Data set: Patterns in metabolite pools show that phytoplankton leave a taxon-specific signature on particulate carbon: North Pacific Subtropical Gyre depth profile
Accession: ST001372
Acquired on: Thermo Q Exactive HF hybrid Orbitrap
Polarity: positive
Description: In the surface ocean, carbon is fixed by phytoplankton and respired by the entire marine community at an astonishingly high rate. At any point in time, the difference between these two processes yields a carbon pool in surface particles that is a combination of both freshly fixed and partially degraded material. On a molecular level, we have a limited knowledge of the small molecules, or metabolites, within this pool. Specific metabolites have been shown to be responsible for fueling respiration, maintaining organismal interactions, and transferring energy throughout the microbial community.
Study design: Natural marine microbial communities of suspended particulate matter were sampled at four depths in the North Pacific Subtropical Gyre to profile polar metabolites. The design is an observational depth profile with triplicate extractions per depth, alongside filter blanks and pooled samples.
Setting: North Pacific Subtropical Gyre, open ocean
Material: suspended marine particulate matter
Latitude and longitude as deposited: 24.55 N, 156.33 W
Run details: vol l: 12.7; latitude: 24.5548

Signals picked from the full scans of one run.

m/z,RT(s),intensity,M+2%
295.190,598,7.4e4,-
141.047,598,6.6e4,-
372.275,598,4.2e4,-
274.036,599,8.0e4,-
216.096,600,4.8e4,-
94.546,601,1.0e5,-
147.031,602,7.8e4,-
315.196,602,2.2e5,-
141.047,603,7.2e4,-
614.411,603,6.0e4,-
433.259,603,5.8e5,3
95.050,603,1.4e5,-
401.232,603,7.7e4,-
297.646,603,4.7e4,-
279.159,604,2.2e5,-
156.991,604,1.4e5,-
199.988,605,5.9e5,-
249.185,605,4.1e4,-
94.546,606,9.7e4,-
269.211,607,8.3e4,-
255.232,608,5.4e4,-
172.170,608,1.6e5,-
156.991,609,1.3e5,-
398.226,610,4.8e4,-
259.165,610,5.7e4,-
216.095,611,4.6e4,-
421.302,611,4.1e4,-
199.988,611,5.9e5,-
95.050,611,1.0e5,-
450.285,612,4.1e4,-
325.238,612,1.6e5,-
214.253,612,7.3e4,-
307.227,612,5.5e4,-
370.295,613,5.9e4,-
141.047,614,4.5e4,-
94.547,614,9.3e4,-
277.180,615,3.8e5,-
221.117,615,6.3e4,-
156.991,615,1.3e5,-
188.564,615,9.3e4,-
141.047,616,7.6e4,-
433.259,616,3.6e5,-
199.988,616,6.0e5,-
399.251,617,2.6e5,-
95.050,618,1.1e5,-
94.546,618,1.0e5,-
111.024,618,4.3e4,-
322.295,619,2.1e5,-
327.251,619,2.0e5,-
297.058,619,1.7e5,20
305.269,619,1.7e5,-
116.053,619,7.8e4,-
350.327,619,5.3e4,-
311.277,619,5.0e4,-
261.243,619,1.7e5,-
188.564,619,9.3e4,-
283.224,619,8.1e4,-
267.251,619,7.1e4,-
278.269,619,4.2e4,-
366.322,620,4.0e4,-
349.162,620,1.2e5,-
163.075,620,7.0e4,-
365.136,620,5.2e4,-
95.050,622,1.0e5,-
306.248,622,4.4e4,-
293.175,623,5.4e4,-
216.096,624,4.7e4,-
271.227,624,1.4e5,-
156.991,624,1.3e5,-
672.453,624,5.2e4,-
199.988,625,5.6e5,-
95.050,625,9.9e4,-
90.009,625,4.0e4,-
95.050,627,1.0e5,-
219.174,627,2.9e5,-
224.989,628,4.2e4,-
249.185,628,3.7e5,-
321.243,630,1.7e5,-
95.050,631,1.4e5,-
380.301,631,4.2e4,-
341.230,632,4.4e4,-
141.047,633,3.7e5,-
126.055,633,1.3e5,-
110.060,633,1.3e5,-
95.050,633,1.2e5,-
96.045,633,9.6e4,-
105.043,633,8.6e4,-
98.061,633,5.9e4,-
112.076,633,5.6e4,-
128.071,633,4.6e4,-
336.274,633,6.7e4,-
372.136,633,5.9e4,-
327.078,634,3.1e5,-
199.988,634,5.6e5,-
156.991,634,1.2e5,-
424.363,635,4.9e4,-
95.050,635,1.3e5,-
127.039,635,7.4e4,-
380.337,636,4.9e4,-
269.248,637,4.8e4,-
